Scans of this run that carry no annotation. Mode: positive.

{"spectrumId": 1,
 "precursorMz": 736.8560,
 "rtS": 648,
 "mz_values": [734.6247, 651.8937, 591.3505, 566.8775, 498.8960, 489.9081, 462.8747, 430.9124, 402.9426, 397.1707, 396.8772, 379.9185, 364.9366, 362.9267, 241.0768, 227.9515, 226.9500, 158.9630],
 "intensity_values": [31, 15, 18, 36, 28, 15, 20, 54, 17, 17, 19, 18, 16, 15, 20, 20, 100, 41]}

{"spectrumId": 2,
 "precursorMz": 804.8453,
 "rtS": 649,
 "mz_values": [802.5402, 629.0885, 606.3950, 600.8603, 566.8947, 531.9933, 530.8464, 498.8957, 430.9142, 378.8950, 363.9261, 362.9184, 307.9458, 307.1954, 294.9713, 294.9368, 242.9190, 226.9512],
 "intensity_values": [16, 13, 13, 16, 21, 16, 13, 23, 55, 16, 14, 43, 14, 15, 18, 26, 27, 100]}

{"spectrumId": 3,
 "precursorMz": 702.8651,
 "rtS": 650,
 "mz_values": [637.4205, 566.8738, 515.2125, 499.8995, 498.8903, 482.9251, 432.9072, 431.9388, 430.9086, 362.9242, 294.9393, 228.9477, 227.9517, 226.9508, 200.1645, 158.9629],
 "intensity_values": [3, 2, 2, 3, 4, 2, 4, 4, 6, 18, 15, 4, 5, 100, 2, 7]}

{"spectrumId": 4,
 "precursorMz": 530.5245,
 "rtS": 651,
 "mz_values": [530.5265, 483.3888, 483.3582, 413.2511, 397.1908, 361.1940, 337.1658, 337.0964, 298.9256, 294.9577, 277.1005, 228.9714, 227.9546, 226.9478, 219.1353, 216.9196, 207.0966, 158.9617],
 "intensity_values": [39, 12, 13, 17, 14, 13, 14, 16, 18, 16, 17, 21, 15, 32, 18, 27, 19, 100]}

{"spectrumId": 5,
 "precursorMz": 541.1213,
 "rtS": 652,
 "mz_values": [539.1234, 538.5736, 502.4855, 407.2852, 405.9809, 341.1280, 338.2303, 307.1503, 301.0525, 252.8770, 226.9514, 200.9521, 181.0789, 170.0911, 158.9610, 135.0015, 132.9832, 107.9655],
 "intensity_values": [17, 16, 14, 13, 16, 19, 14, 14, 14, 19, 44, 100, 15, 15, 29, 23, 17, 16]}

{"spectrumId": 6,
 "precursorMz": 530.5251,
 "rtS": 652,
 "mz_values": [530.5186, 486.3427, 485.3580, 362.9172, 342.2684, 330.2475, 329.2354, 325.1461, 294.9477, 244.9646, 227.9577, 226.9496, 200.9481, 197.9827, 192.9935, 159.9618, 158.9620, 125.9323],
 "intensity_values": [9, 12, 15, 13, 10, 10, 11, 10, 12, 19, 11, 100, 9, 15, 10, 12, 39, 12]}

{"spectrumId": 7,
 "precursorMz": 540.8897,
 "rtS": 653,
 "mz_values": [503.5034, 407.3015, 385.3772, 310.9324, 306.9691, 280.9103, 280.1303, 266.9583, 265.9558, 237.0983, 228.9565, 226.9498, 200.9506, 198.9868, 135.0000, 134.0134, 130.9917, 129.9868],
 "intensity_values": [10, 10, 10, 9, 10, 10, 13, 10, 10, 9, 9, 37, 100, 10, 9, 9, 10, 10]}

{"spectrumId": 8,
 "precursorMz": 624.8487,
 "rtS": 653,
 "mz_values": [527.5095, 437.1665, 432.9324, 393.0689, 386.2450, 366.8967, 362.9264, 354.8829, 352.8900, 315.1579, 294.9267, 227.9548, 226.9519, 218.0879, 216.9214, 200.9505, 158.9632, 140.9600],
 "intensity_values": [14, 14, 13, 20, 13, 17, 17, 14, 21, 13, 18, 20, 100, 17, 41, 24, 31, 13]}

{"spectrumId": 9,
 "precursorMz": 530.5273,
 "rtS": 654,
 "mz_values": [530.5200, 494.2663, 473.3343, 430.9016, 397.3022, 393.2820, 363.9379, 354.8979, 329.2574, 315.1721, 243.1458, 227.9518, 226.9496, 190.9201, 159.9654, 158.9645, 129.9846, 107.9676],
 "intensity_values": [20, 11, 11, 12, 13, 12, 12, 14, 14, 12, 12, 11, 100, 11, 15, 39, 19, 12]}

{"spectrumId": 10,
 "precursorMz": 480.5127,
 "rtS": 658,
 "mz_values": [480.5142, 478.2989, 477.2158, 424.4463, 421.2705, 413.2820, 357.1379, 343.1547, 332.9312, 318.1380, 316.1886, 279.1534, 255.1496, 247.0981, 242.2790, 226.9553, 216.9239, 90.9746],
 "intensity_values": [100, 4, 9, 10, 14, 9, 14, 9, 7, 7, 8, 11, 6, 7, 10, 12, 4, 9]}

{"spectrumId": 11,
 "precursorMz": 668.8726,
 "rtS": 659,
 "mz_values": [666.6323, 665.4983, 634.8838, 587.1630, 566.8926, 498.8941, 465.2244, 464.8940, 439.1907, 432.9215, 430.9188, 400.0116, 396.8865, 362.9285, 294.9395, 231.0986, 226.9511, 158.9635],
 "intensity_values": [12, 12, 13, 13, 18, 25, 16, 12, 12, 14, 50, 11, 14, 46, 14, 13, 100, 35]}

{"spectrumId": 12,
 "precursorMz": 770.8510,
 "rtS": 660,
 "mz_values": [634.4239, 566.9255, 566.8800, 564.9351, 498.9034, 437.2007, 432.9249, 430.9186, 429.8413, 375.9500, 363.9284, 362.9282, 294.9402, 263.1380, 228.9523, 227.9540, 226.9529, 158.9691],
 "intensity_values": [5, 5, 13, 5, 16, 6, 6, 30, 5, 4, 12, 61, 34, 5, 6, 8, 100, 11]}

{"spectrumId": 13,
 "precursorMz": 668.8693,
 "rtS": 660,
 "mz_values": [666.8656, 665.4560, 567.8907, 566.8923, 498.9031, 435.1141, 432.9151, 431.9192, 430.9153, 420.8862, 381.9861, 362.9255, 354.2723, 294.9389, 226.9524, 200.9533, 158.9671, 152.1265],
 "intensity_values": [15, 11, 13, 34, 21, 15, 14, 23, 54, 13, 14, 32, 11, 32, 100, 12, 42, 14]}

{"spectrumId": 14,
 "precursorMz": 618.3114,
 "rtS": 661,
 "mz_values": [579.2967, 577.2823, 524.2245, 523.2243, 522.2401, 521.2275, 413.9851, 362.9294, 335.0701, 334.0693, 333.0685, 319.1456, 315.0593, 289.1422, 265.9698, 226.9519, 200.9506, 158.9616],
 "intensity_values": [10, 8, 10, 36, 16, 100, 8, 12, 19, 8, 26, 8, 29, 8, 11, 29, 12, 20]}

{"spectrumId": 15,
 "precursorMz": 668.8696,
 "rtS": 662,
 "mz_values": [665.4807, 636.8730, 634.9208, 634.8696, 566.8980, 532.5056, 502.9292, 498.9034, 462.8811, 431.9320, 430.9200, 413.3334, 363.9342, 362.9293, 336.9285, 226.9528, 200.9478, 158.9634],
 "intensity_values": [8, 9, 9, 10, 20, 8, 9, 18, 9, 7, 38, 9, 7, 23, 8, 100, 10, 12]}

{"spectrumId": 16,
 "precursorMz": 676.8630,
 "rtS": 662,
 "mz_values": [674.4373, 662.8378, 606.9178, 583.8793, 472.9059, 469.9371, 443.9349, 430.9196, 407.9615, 404.9184, 401.9401, 362.9268, 336.9288, 336.0018, 265.9643, 243.9532, 226.9548, 200.9525],
 "intensity_values": [21, 19, 20, 27, 27, 23, 20, 31, 22, 44, 50, 27, 74, 20, 35, 19, 100, 47]}

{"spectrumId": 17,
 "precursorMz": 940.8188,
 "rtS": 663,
 "mz_values": [807.3713, 804.8501, 770.8416, 709.7965, 703.8821, 702.8671, 634.8850, 566.8885, 565.2518, 551.4543, 498.9064, 488.8665, 431.9191, 430.9190, 363.9244, 362.9284, 226.9900, 226.9545],
 "intensity_values": [15, 15, 22, 19, 15, 15, 27, 42, 15, 18, 26, 15, 27, 34, 16, 32, 21, 100]}

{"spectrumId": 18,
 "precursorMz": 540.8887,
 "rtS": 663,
 "mz_values": [538.4504, 499.3199, 481.5084, 407.2658, 336.9285, 266.9580, 265.9753, 265.9556, 242.9313, 226.9516, 201.9532, 200.9522, 197.0787, 194.1033, 158.9626, 129.9911, 120.9893, 90.9770],
 "intensity_values": [9, 10, 9, 9, 13, 8, 9, 10, 15, 33, 8, 100, 9, 8, 21, 13, 9, 8]}

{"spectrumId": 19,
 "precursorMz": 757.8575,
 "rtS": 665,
 "mz_values": [714.7886, 650.8751, 612.9127, 486.9184, 472.9073, 430.9207, 420.8930, 404.9155, 363.9491, 362.9255, 281.9448, 268.9433, 265.9609, 244.9328, 227.9511, 226.9542, 216.9208, 158.9676],
 "intensity_values": [20, 20, 21, 19, 22, 19, 29, 24, 19, 56, 19, 19, 37, 21, 20, 100, 27, 21]}

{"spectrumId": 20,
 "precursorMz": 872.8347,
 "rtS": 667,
 "mz_values": [869.7324, 770.8726, 711.9164, 702.8644, 670.1819, 667.8295, 566.8945, 529.8786, 502.8911, 430.9132, 396.8808, 395.3044, 362.9271, 361.1970, 294.9484, 294.9259, 226.9529, 158.9612],
 "intensity_values": [17, 17, 14, 21, 17, 16, 55, 15, 17, 19, 19, 16, 38, 15, 16, 14, 100, 32]}

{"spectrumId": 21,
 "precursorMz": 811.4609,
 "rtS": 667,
 "mz_values": [811.4650, 721.8918, 660.8940, 608.8629, 540.8970, 516.9122, 498.8952, 472.9017, 447.8916, 430.9109, 404.9115, 362.9289, 336.9280, 265.9650, 227.9528, 226.9521, 200.9505, 158.9628],
 "intensity_values": [100, 15, 14, 16, 20, 14, 16, 18, 15, 34, 24, 31, 34, 25, 28, 61, 14, 36]}

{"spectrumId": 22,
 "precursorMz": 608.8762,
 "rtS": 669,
 "mz_values": [606.5367, 576.8820, 576.4025, 472.8935, 443.9154, 407.9469, 404.9140, 401.9399, 362.9225, 336.9282, 277.1786, 265.9648, 226.9509, 202.9547, 200.9575, 191.1083, 158.9640, 135.0530],
 "intensity_values": [17, 26, 26, 22, 19, 23, 55, 19, 41, 100, 20, 26, 46, 17, 26, 19, 16, 16]}

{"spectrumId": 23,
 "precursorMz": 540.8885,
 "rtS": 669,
 "mz_values": [538.4202, 475.2574, 463.1995, 454.9102, 381.9219, 319.0548, 318.9979, 265.9634, 239.9675, 226.9534, 202.9566, 200.9528, 197.9700, 175.9509, 158.9654, 135.0008, 132.9854, 129.9890],
 "intensity_values": [12, 15, 13, 12, 11, 15, 14, 33, 11, 33, 16, 100, 26, 12, 14, 15, 13, 22]}

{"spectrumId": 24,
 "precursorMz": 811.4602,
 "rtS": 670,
 "mz_values": [811.4595, 807.5402, 584.2506, 556.2413, 542.9258, 469.9279, 404.9026, 401.9243, 363.9304, 362.9235, 336.9220, 312.9616, 265.9642, 242.9258, 226.9523, 200.9533, 158.9624, 150.1292],
 "intensity_values": [100, 7, 8, 8, 7, 8, 13, 11, 8, 13, 15, 7, 19, 10, 13, 9, 10, 19]}

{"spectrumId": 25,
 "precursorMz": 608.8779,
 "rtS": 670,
 "mz_values": [584.8906, 502.8621, 474.9262, 472.9013, 430.9133, 404.9168, 382.9015, 378.8909, 362.9301, 336.9623, 336.9250, 334.9489, 265.9574, 226.9503, 201.0362, 200.9499, 158.9659, 132.9836],
 "intensity_values": [14, 15, 20, 21, 16, 53, 16, 15, 30, 16, 100, 18, 33, 33, 15, 68, 17, 18]}

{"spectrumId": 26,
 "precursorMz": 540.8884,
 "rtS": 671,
 "mz_values": [471.3504, 457.3272, 378.9163, 334.9744, 284.9182, 244.9311, 242.9170, 232.9344, 226.9557, 223.0929, 200.9513, 199.9710, 162.0468, 160.9642, 158.9650, 135.0017, 132.9974, 129.9890],
 "intensity_values": [12, 10, 16, 13, 16, 30, 14, 14, 30, 21, 100, 16, 10, 15, 18, 18, 12, 19]}

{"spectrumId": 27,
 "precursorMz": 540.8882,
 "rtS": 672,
 "mz_values": [503.4845, 471.2918, 430.9048, 406.9425, 404.9146, 391.9050, 378.9337, 337.9366, 336.9279, 265.9595, 265.2339, 226.9476, 201.9534, 200.9522, 159.9600, 158.9577, 129.9888, 107.9612],
 "intensity_values": [9, 9, 9, 9, 12, 11, 11, 10, 15, 39, 11, 42, 19, 100, 13, 11, 11, 10]}

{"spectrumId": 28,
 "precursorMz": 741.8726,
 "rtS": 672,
 "mz_values": [739.6062, 675.6066, 608.8817, 583.8965, 529.2697, 467.1662, 430.9036, 411.1293, 404.9186, 401.9364, 354.8911, 336.9285, 268.9459, 265.9575, 242.9250, 226.9497, 200.9498, 158.9645],
 "intensity_values": [17, 18, 16, 16, 17, 19, 20, 17, 18, 25, 17, 74, 17, 41, 32, 100, 41, 28]}

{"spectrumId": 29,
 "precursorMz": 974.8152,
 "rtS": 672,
 "mz_values": [909.7747, 838.4956, 771.8300, 770.8538, 702.8549, 694.8348, 635.8624, 634.8715, 567.8929, 566.8809, 499.9093, 498.8966, 430.9117, 362.9269, 295.9356, 294.9373, 227.0238, 226.9476],
 "intensity_values": [7, 8, 7, 9, 11, 7, 9, 33, 7, 60, 9, 34, 100, 29, 9, 8, 8, 70]}

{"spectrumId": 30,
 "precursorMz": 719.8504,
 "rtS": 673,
 "mz_values": [686.9724, 653.4084, 420.8997, 404.9262, 401.9415, 379.9216, 378.9088, 362.9142, 336.9315, 311.9251, 295.9356, 294.9265, 265.9571, 243.9395, 242.9265, 226.9498, 175.9520, 158.9678],
 "intensity_values": [17, 17, 16, 15, 25, 20, 31, 24, 26, 16, 18, 22, 19, 25, 26, 100, 17, 17]}

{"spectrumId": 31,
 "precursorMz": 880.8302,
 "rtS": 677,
 "mz_values": [834.7603, 676.8676, 610.9297, 608.9127, 608.8656, 605.8989, 600.9114, 472.9005, 469.9166, 430.9084, 403.2443, 401.9432, 362.9302, 294.9453, 226.9509, 217.1052, 200.9545, 129.9896],
 "intensity_values": [19, 56, 16, 19, 32, 23, 18, 28, 40, 36, 21, 28, 23, 16, 100, 26, 15, 17]}

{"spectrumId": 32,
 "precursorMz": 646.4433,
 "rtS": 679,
 "mz_values": [646.4467, 643.4901, 612.4374, 607.3890, 446.4007, 443.9148, 441.9922, 430.9048, 393.3273, 385.1703, 379.9149, 307.9512, 277.1783, 265.9590, 230.9314, 226.9522, 150.1437, 123.0418],
 "intensity_values": [100, 7, 9, 7, 7, 9, 7, 7, 9, 8, 8, 8, 7, 12, 7, 15, 8, 8]}

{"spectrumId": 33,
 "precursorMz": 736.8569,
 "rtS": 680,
 "mz_values": [734.4754, 646.4642, 610.9277, 566.8768, 498.8978, 460.9117, 431.9201, 430.9136, 379.8990, 362.9281, 295.9490, 294.9377, 235.1277, 228.9524, 227.9583, 226.9520, 200.9529, 158.9598],
 "intensity_values": [13, 12, 13, 33, 49, 12, 16, 71, 12, 61, 14, 16, 13, 14, 15, 100, 12, 15]}

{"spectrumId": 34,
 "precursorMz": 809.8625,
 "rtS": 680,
 "mz_values": [719.8512, 714.4416, 608.8879, 566.8937, 472.9027, 469.9390, 430.9164, 401.9456, 362.9255, 336.9287, 310.9245, 285.1078, 265.9636, 226.9556, 210.0994, 200.9493, 197.9704, 150.1296],
 "intensity_values": [23, 19, 22, 37, 46, 20, 66, 27, 78, 38, 22, 22, 50, 100, 20, 20, 22, 40]}

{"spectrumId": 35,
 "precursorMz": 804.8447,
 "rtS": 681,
 "mz_values": [702.8738, 655.5845, 645.2657, 634.8881, 601.4220, 566.8851, 542.9348, 537.8951, 533.1651, 532.8894, 498.8996, 430.9179, 407.2327, 362.9297, 270.9883, 227.9598, 226.9519, 158.9619],
 "intensity_values": [33, 15, 21, 20, 15, 27, 22, 25, 15, 14, 30, 57, 17, 30, 14, 15, 100, 43]}

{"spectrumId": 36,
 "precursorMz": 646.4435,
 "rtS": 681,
 "mz_values": [646.4462, 643.6288, 608.4096, 437.1744, 430.9202, 401.2505, 379.9146, 375.2122, 325.0270, 305.0013, 302.9783, 265.9658, 245.0477, 235.1308, 226.9548, 217.0066, 200.9499, 158.9636],
 "intensity_values": [100, 6, 5, 6, 6, 6, 6, 9, 6, 8, 5, 6, 7, 8, 16, 7, 6, 12]}

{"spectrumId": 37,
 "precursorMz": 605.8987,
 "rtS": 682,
 "mz_values": [603.4277, 423.2021, 404.8946, 385.2321, 336.9263, 335.0962, 333.0049, 274.1195, 268.9446, 265.9654, 263.1441, 252.9109, 226.9577, 200.9528, 169.9759, 158.9645, 129.9872, 125.1285],
 "intensity_values": [19, 17, 16, 16, 17, 18, 16, 15, 34, 68, 15, 17, 65, 100, 17, 25, 30, 16]}

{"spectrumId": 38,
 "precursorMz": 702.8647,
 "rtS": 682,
 "mz_values": [498.9112, 430.9119, 362.9288, 295.9478, 294.9413, 228.9559, 227.9536, 226.9525, 158.9630],
 "intensity_values": [4, 8, 27, 2, 6, 2, 4, 100, 16]}

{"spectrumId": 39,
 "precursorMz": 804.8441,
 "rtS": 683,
 "mz_values": [773.8615, 770.8665, 702.8554, 697.5776, 634.8782, 566.8965, 530.9198, 530.8534, 498.8973, 430.9751, 430.9153, 393.9128, 364.9442, 362.9273, 310.9173, 227.9626, 226.9517, 158.9676],
 "intensity_values": [16, 20, 17, 16, 44, 29, 17, 16, 59, 16, 28, 20, 17, 78, 16, 21, 100, 31]}

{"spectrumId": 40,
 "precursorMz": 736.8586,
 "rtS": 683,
 "mz_values": [733.5260, 702.8709, 634.8714, 584.9077, 583.8492, 566.8927, 498.8980, 465.2155, 431.9158, 430.9145, 403.1660, 370.2591, 369.1953, 362.9242, 265.9630, 227.9596, 226.9512, 158.9631],
 "intensity_values": [12, 23, 17, 11, 12, 26, 57, 18, 14, 100, 12, 12, 16, 34, 11, 16, 69, 42]}

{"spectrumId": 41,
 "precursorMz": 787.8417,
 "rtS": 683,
 "mz_values": [666.8271, 469.9321, 447.9066, 446.8843, 430.9119, 429.2168, 380.9235, 379.9088, 378.8971, 362.9238, 294.9404, 265.9627, 244.9852, 227.9776, 226.9527, 200.9518, 158.9649, 130.9973],
 "intensity_values": [19, 24, 33, 15, 32, 15, 17, 22, 15, 37, 23, 26, 17, 24, 100, 15, 23, 15]}

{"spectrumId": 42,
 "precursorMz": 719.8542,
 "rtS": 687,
 "mz_values": [635.8674, 537.9097, 447.8927, 430.9239, 420.8722, 378.9002, 366.8976, 361.2811, 352.8967, 311.9355, 310.9060, 243.9371, 228.9528, 226.9536, 200.9558, 198.9745, 158.9632, 137.0779],
 "intensity_values": [17, 33, 21, 18, 16, 25, 20, 17, 18, 23, 17, 37, 18, 100, 19, 18, 23, 17]}

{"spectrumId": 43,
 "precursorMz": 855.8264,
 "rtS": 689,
 "mz_values": [823.0543, 719.8689, 651.8915, 634.8696, 624.8451, 566.8935, 498.9172, 498.8876, 488.8882, 472.9670, 472.8940, 447.9070, 446.8947, 430.9093, 420.8908, 362.9298, 226.9525, 158.9682],
 "intensity_values": [30, 23, 22, 23, 24, 28, 26, 25, 24, 22, 33, 53, 23, 29, 23, 33, 100, 25]}

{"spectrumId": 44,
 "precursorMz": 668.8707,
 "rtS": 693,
 "mz_values": [666.9401, 634.8598, 568.9232, 566.8774, 540.8856, 498.8995, 431.9267, 430.9094, 396.8897, 394.2811, 367.9697, 363.9146, 362.9203, 265.9609, 242.9272, 226.9483, 176.9676, 158.9624],
 "intensity_values": [12, 24, 13, 22, 11, 23, 11, 35, 13, 12, 12, 14, 42, 19, 13, 100, 11, 27]}

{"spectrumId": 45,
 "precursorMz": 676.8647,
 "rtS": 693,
 "mz_values": [636.4634, 472.8910, 469.9214, 430.9103, 406.9641, 404.9133, 401.9351, 393.2969, 378.8957, 336.9222, 310.9043, 270.9766, 269.9615, 265.9600, 226.9498, 214.9223, 200.9510, 174.9401],
 "intensity_values": [25, 35, 21, 27, 26, 26, 25, 37, 27, 35, 19, 24, 21, 47, 100, 19, 19, 20]}

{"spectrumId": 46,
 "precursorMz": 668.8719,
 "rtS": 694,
 "mz_values": [665.5596, 634.8751, 566.8914, 498.8988, 465.1828, 430.9109, 364.9287, 362.9261, 294.9405, 270.9832, 227.9553, 226.9508, 221.1143, 199.9567, 193.0935, 172.1091, 160.9843, 158.9633],
 "intensity_values": [11, 12, 39, 22, 11, 57, 11, 51, 12, 13, 21, 100, 11, 10, 11, 11, 12, 39]}

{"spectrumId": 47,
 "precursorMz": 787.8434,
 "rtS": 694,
 "mz_values": [744.8595, 694.8273, 608.8763, 528.9102, 498.9062, 449.5248, 447.9034, 426.1892, 420.8820, 379.9135, 355.0860, 328.9692, 311.1331, 294.9418, 243.9373, 226.9493, 200.9494, 129.9894],
 "intensity_values": [29, 17, 18, 20, 17, 20, 29, 20, 17, 25, 19, 18, 17, 27, 51, 100, 29, 23]}

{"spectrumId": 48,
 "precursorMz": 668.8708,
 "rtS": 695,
 "mz_values": [634.8766, 634.3489, 631.1199, 628.8421, 567.8949, 566.8879, 498.9053, 498.8978, 464.8876, 430.9149, 396.9270, 362.9278, 311.1478, 294.9356, 265.9782, 228.9574, 226.9511, 158.9673],
 "intensity_values": [14, 8, 8, 8, 12, 13, 8, 14, 8, 61, 8, 26, 8, 10, 9, 21, 100, 14]}

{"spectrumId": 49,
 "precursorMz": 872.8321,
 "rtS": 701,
 "mz_values": [838.8358, 702.8613, 634.8851, 566.8908, 498.9005, 469.0503, 432.9090, 431.9339, 430.9137, 404.9445, 362.9274, 303.1152, 295.9338, 294.9371, 265.9708, 226.9514, 158.9671, 136.0559],
 "intensity_values": [29, 17, 18, 17, 33, 17, 15, 16, 37, 17, 55, 17, 19, 48, 17, 100, 19, 21]}

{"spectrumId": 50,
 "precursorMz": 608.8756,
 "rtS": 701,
 "mz_values": [540.8688, 472.9058, 469.9228, 430.9144, 416.0532, 404.9065, 401.9321, 379.9320, 362.9262, 336.9242, 285.0156, 269.9886, 268.9618, 268.9405, 265.9586, 226.9514, 201.9558, 200.9536],
 "intensity_values": [24, 39, 21, 43, 21, 39, 31, 19, 25, 100, 20, 19, 19, 27, 29, 58, 20, 62]}

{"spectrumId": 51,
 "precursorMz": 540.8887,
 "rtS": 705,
 "mz_values": [509.8057, 345.1091, 320.9464, 310.9250, 294.9337, 292.1206, 268.9648, 265.9769, 263.1218, 226.9498, 209.0516, 200.9509, 197.9742, 164.0231, 158.9691, 135.0013, 132.9899, 129.9866],
 "intensity_values": [15, 19, 14, 17, 18, 16, 33, 17, 16, 43, 16, 100, 15, 18, 20, 39, 15, 21]}

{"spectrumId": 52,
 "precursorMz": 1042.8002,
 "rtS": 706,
 "mz_values": [974.8110, 906.8350, 839.8303, 838.8518, 838.8057, 771.8596, 770.8524, 702.8639, 635.8690, 634.8733, 567.8829, 566.8868, 498.8994, 430.9084, 265.9670, 237.1439, 226.9503, 158.9674],
 "intensity_values": [12, 25, 20, 16, 18, 14, 49, 56, 18, 66, 16, 68, 47, 64, 13, 12, 100, 18]}

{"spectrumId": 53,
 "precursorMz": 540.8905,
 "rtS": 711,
 "mz_values": [388.2163, 312.9461, 294.9255, 284.3273, 271.0187, 268.9845, 265.9989, 226.9843, 200.9809, 198.9845, 198.0031, 180.1717, 175.9753, 174.9813, 158.9840, 135.0232, 130.0059, 90.9892],
 "intensity_values": [12, 16, 12, 12, 13, 13, 13, 51, 100, 13, 12, 11, 11, 13, 15, 11, 14, 14]}

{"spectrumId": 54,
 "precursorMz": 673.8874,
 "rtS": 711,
 "mz_values": [544.9432, 466.9208, 456.9282, 441.2051, 431.9769, 430.9722, 404.9829, 336.9751, 311.9646, 268.0126, 265.9992, 242.9524, 226.9807, 200.9814, 198.9901, 172.1441, 130.0076, 90.9892],
 "intensity_values": [13, 15, 14, 13, 13, 18, 19, 46, 13, 13, 69, 21, 100, 69, 14, 13, 21, 13]}

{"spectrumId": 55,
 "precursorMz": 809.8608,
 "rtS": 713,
 "mz_values": [566.9636, 470.0083, 430.9885, 404.9778, 403.0134, 402.0088, 362.9903, 336.9877, 306.9577, 266.0092, 263.1789, 226.9904, 200.9870, 158.9869, 151.1544, 150.1536, 144.1603, 135.1277],
 "intensity_values": [7, 5, 7, 9, 7, 7, 9, 7, 5, 8, 5, 29, 9, 6, 13, 100, 5, 9]}

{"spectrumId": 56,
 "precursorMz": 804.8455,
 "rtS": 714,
 "mz_values": [782.0663, 770.9694, 685.5599, 651.9827, 566.9794, 540.9823, 498.9765, 447.9683, 430.9755, 417.2479, 402.0016, 363.0335, 362.9841, 294.9886, 266.0009, 241.0146, 226.9838, 158.9849],
 "intensity_values": [11, 30, 12, 11, 27, 11, 18, 13, 29, 11, 16, 13, 43, 10, 12, 12, 100, 23]}

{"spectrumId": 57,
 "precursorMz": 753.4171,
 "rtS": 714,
 "mz_values": [751.6215, 726.6017, 711.4896, 710.4975, 709.4783, 694.4811, 686.5380, 685.5352, 676.9727, 472.9653, 430.9820, 402.0070, 362.9853, 272.0304, 265.9957, 242.9500, 226.9872, 158.9874],
 "intensity_values": [10, 9, 25, 20, 12, 8, 49, 100, 9, 9, 13, 10, 10, 8, 13, 8, 46, 12]}

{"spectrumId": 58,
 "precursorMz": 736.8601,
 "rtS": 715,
 "mz_values": [635.9437, 601.2510, 567.0241, 566.9609, 498.9628, 498.9566, 498.1973, 463.9259, 431.9648, 430.9636, 415.1003, 394.9263, 363.9721, 362.9696, 357.1945, 228.9881, 226.9785, 158.9834],
 "intensity_values": [15, 15, 15, 39, 32, 28, 20, 19, 20, 79, 18, 18, 20, 47, 20, 34, 100, 31]}

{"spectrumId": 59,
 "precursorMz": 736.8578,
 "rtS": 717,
 "mz_values": [702.9266, 677.9338, 634.9296, 567.9427, 566.9382, 498.9409, 465.2663, 437.2157, 434.9464, 430.9510, 364.9561, 363.9608, 362.9576, 362.6556, 295.9674, 227.9814, 226.9709, 158.9781],
 "intensity_values": [28, 10, 15, 11, 27, 16, 12, 10, 9, 56, 10, 13, 29, 12, 11, 21, 100, 20]}

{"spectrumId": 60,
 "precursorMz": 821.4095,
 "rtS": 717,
 "mz_values": [703.5112, 687.5031, 686.4903, 685.4962, 621.4388, 566.9321, 498.9508, 434.9132, 362.9623, 329.2773, 294.9714, 266.9897, 226.9733, 200.9833, 158.9783, 157.1009, 156.1718, 90.9845],
 "intensity_values": [13, 38, 45, 100, 13, 21, 28, 10, 14, 10, 14, 10, 32, 10, 12, 11, 10, 11]}

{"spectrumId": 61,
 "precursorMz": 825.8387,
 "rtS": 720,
 "mz_values": [814.8853, 770.8625, 693.0320, 686.4796, 685.4703, 673.8923, 624.8569, 558.8727, 557.8757, 556.8796, 431.9256, 430.9247, 419.9448, 294.9517, 237.9719, 226.9597, 158.9694, 135.0039],
 "intensity_values": [20, 31, 19, 25, 22, 26, 23, 18, 19, 21, 18, 54, 21, 18, 24, 100, 27, 24]}

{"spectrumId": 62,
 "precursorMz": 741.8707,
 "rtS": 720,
 "mz_values": [730.9567, 592.3026, 566.9093, 472.9065, 430.9296, 404.9284, 401.9434, 362.9411, 352.9077, 336.9361, 333.9528, 321.1903, 294.9482, 265.9717, 264.9330, 226.9604, 200.9574, 129.9893],
 "intensity_values": [17, 18, 26, 19, 35, 49, 28, 23, 17, 100, 17, 20, 20, 34, 18, 60, 27, 18]}

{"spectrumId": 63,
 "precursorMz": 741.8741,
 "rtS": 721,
 "mz_values": [674.4810, 472.8961, 430.9145, 401.9451, 362.9265, 355.9137, 353.0883, 336.9241, 333.9678, 333.0955, 268.9509, 265.9623, 227.9545, 226.9519, 158.9654, 150.1222, 134.0191, 129.9930],
 "intensity_values": [15, 14, 30, 29, 28, 14, 13, 25, 14, 20, 14, 81, 13, 100, 19, 13, 13, 14]}

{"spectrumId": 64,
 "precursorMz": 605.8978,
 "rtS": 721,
 "mz_values": [604.3976, 540.2976, 531.4658, 478.9010, 431.2728, 352.9089, 347.2266, 337.2419, 336.9302, 265.9616, 239.0286, 235.1002, 227.9523, 226.9486, 200.9546, 181.0805, 130.0787, 129.9863],
 "intensity_values": [35, 19, 21, 25, 19, 18, 23, 21, 27, 41, 18, 19, 18, 98, 100, 19, 22, 30]}

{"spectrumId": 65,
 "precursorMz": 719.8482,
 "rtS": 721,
 "mz_values": [716.4429, 705.1518, 498.9070, 482.3959, 472.8965, 469.9402, 430.9117, 404.9103, 362.9300, 312.9244, 294.9436, 265.9694, 243.9431, 242.9307, 227.9506, 226.9527, 158.9669, 120.0015],
 "intensity_values": [16, 14, 18, 16, 15, 25, 24, 15, 38, 14, 28, 39, 16, 17, 14, 100, 19, 14]}

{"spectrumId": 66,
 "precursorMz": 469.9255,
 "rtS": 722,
 "mz_values": [467.5129, 467.2418, 460.2773, 363.1731, 359.1262, 343.2208, 316.9074, 287.1607, 265.9545, 238.9453, 237.1061, 214.0351, 211.1507, 200.9524, 197.9729, 179.1016, 158.9625, 129.9840],
 "intensity_values": [21, 15, 17, 18, 13, 14, 23, 17, 23, 16, 16, 14, 13, 25, 14, 15, 20, 100]}

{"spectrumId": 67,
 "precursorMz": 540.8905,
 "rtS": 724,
 "mz_values": [478.7642, 449.8848, 407.1830, 362.9345, 333.0804, 299.3116, 294.9463, 267.0513, 265.9570, 243.9460, 227.9507, 226.9458, 218.9636, 200.9481, 197.9692, 158.9621, 134.9970, 129.9885],
 "intensity_values": [17, 13, 15, 17, 15, 15, 18, 17, 26, 14, 13, 29, 15, 100, 36, 20, 22, 13]}

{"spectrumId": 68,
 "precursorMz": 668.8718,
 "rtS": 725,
 "mz_values": [634.8815, 581.5222, 566.8794, 499.9154, 498.9036, 473.9259, 432.9101, 430.9077, 419.1167, 364.9358, 363.9301, 362.9209, 326.0608, 265.9599, 256.9657, 227.9533, 226.9479, 158.9658],
 "intensity_values": [12, 8, 32, 11, 9, 10, 9, 34, 9, 8, 8, 58, 8, 9, 10, 9, 100, 24]}

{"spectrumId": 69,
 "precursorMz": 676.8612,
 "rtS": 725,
 "mz_values": [607.4078, 607.3694, 566.8881, 540.8829, 478.3903, 472.8890, 430.9133, 404.9147, 401.9555, 401.9253, 362.9232, 336.9223, 294.9279, 265.9618, 256.9657, 227.9449, 226.9468, 158.9639],
 "intensity_values": [18, 16, 29, 22, 16, 34, 27, 52, 20, 17, 32, 51, 17, 29, 17, 16, 100, 23]}

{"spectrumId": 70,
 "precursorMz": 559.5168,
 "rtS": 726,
 "mz_values": [559.5095, 557.4402, 520.8101, 425.1976, 418.4247, 354.2223, 336.9277, 298.9250, 291.1516, 289.1311, 276.9409, 226.9505, 218.9211, 216.9251, 208.9505, 200.9532, 158.9597, 139.0428],
 "intensity_values": [100, 4, 5, 5, 4, 4, 4, 4, 4, 5, 4, 17, 4, 7, 4, 4, 5, 6]}

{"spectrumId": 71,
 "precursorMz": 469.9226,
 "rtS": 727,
 "mz_values": [451.2248, 402.2319, 402.1714, 385.1691, 300.0478, 295.1451, 268.9578, 265.9604, 216.0436, 215.0823, 209.0742, 200.9522, 197.9654, 158.9610, 130.9799, 129.9855, 123.0387],
 "intensity_values": [14, 9, 10, 8, 17, 12, 11, 16, 14, 13, 11, 28, 16, 16, 14, 100, 16]}

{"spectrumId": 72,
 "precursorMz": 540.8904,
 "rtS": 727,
 "mz_values": [502.8725, 458.3039, 370.8721, 351.0717, 307.9418, 283.2761, 242.9202, 226.9499, 221.9871, 218.9611, 200.9514, 197.9704, 176.9353, 159.9700, 158.9632, 135.0009, 130.9959, 129.9888],
 "intensity_values": [14, 12, 12, 13, 11, 15, 21, 100, 12, 14, 41, 14, 13, 12, 21, 37, 14, 30]}

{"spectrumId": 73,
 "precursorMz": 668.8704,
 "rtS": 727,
 "mz_values": [635.8701, 634.8694, 567.8853, 566.8828, 563.4622, 498.9033, 430.9124, 396.8793, 395.0633, 393.9288, 379.9030, 363.9233, 362.9253, 295.9597, 294.9367, 226.9494, 158.9637, 134.9964],
 "intensity_values": [8, 8, 11, 31, 10, 21, 35, 14, 9, 9, 8, 13, 47, 9, 16, 100, 19, 9]}

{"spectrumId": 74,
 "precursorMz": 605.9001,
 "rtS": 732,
 "mz_values": [503.8881, 459.2223, 377.9748, 376.0465, 373.9514, 362.9176, 336.9193, 302.0449, 265.9624, 240.0465, 227.9551, 226.9519, 200.9513, 198.9756, 197.9834, 158.9647, 129.9968, 129.9838],
 "intensity_values": [21, 19, 18, 16, 16, 30, 17, 16, 72, 19, 16, 100, 71, 18, 15, 18, 18, 19]}

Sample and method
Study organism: Scleractinia
Instrument: maXis
Preparation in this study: Scrapings from ARMS units extracted and analysed by LC-MS/MS on a Bruker maXis qTOF.
Sample: material: ARMS unit scrapings; method: maXis qTOF LC-MS; setting: coral reef with pH gradient, Papua New Guinea
Study: Papua New Guinea pH gradient ARMS
